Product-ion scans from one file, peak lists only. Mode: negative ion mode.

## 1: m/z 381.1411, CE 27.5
{159.0848, 1.000}; {91.0221, 0.434}; {74.9908, 0.183}; {93.0013, 0.163}; {161.0641, 0.142}; {160.0872, 0.050}

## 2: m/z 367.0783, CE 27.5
{61.9883, 1.000}; {69.4747, 0.051}

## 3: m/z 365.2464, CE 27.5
{61.9883, 1.000}; {283.2631, 0.445}; {59.0137, 0.352}; {354.2737, 0.291}; {124.0303, 0.268}

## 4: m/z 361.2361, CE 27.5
{279.2330, 1.000}; {59.0139, 0.197}; {361.2360, 0.183}; {280.2366, 0.117}

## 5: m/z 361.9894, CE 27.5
{61.9883, 1.000}; {219.9776, 0.501}; {59.0138, 0.106}; {204.0000, 0.043}

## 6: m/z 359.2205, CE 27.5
{277.2172, 1.000}; {59.0138, 0.214}; {359.2208, 0.174}; {278.2204, 0.117}

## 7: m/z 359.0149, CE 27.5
{217.0032, 1.000}; {59.0139, 0.922}; {201.0258, 0.262}; {174.9926, 0.237}; {359.0144, 0.061}

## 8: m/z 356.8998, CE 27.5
{61.9883, 1.000}; {255.9481, 0.178}; {146.9661, 0.174}; {96.9602, 0.089}; {133.0145, 0.066}; {136.9857, 0.066}; {271.9728, 0.066}; {95.9523, 0.062}; {173.0088, 0.059}; {154.9963, 0.058}; {71.0139, 0.053}

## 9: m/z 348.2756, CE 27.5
{59.0138, 1.000}

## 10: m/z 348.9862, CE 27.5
{61.9883, 1.000}; {206.9745, 0.668}; {207.9756, 0.053}; {205.9973, 0.040}

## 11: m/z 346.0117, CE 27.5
{61.9883, 1.000}; {204.0000, 0.460}; {59.0138, 0.045}; {205.0010, 0.044}

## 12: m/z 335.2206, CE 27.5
{253.2174, 1.000}; {335.2208, 0.764}; {59.0138, 0.626}; {71.0219, 0.131}; {99.0061, 0.129}; {254.2202, 0.077}; {255.0180, 0.063}; {302.0006, 0.060}; {102.9513, 0.054}; {64.0385, 0.050}; {58.9413, 0.047}; {77.0191, 0.045}; {116.1414, 0.041}

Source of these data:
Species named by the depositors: Raphanus sativus
MS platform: Q Exactive
Dataset: Reference metabolome of Raphanus sativus, several tissues, redundant spectra removed
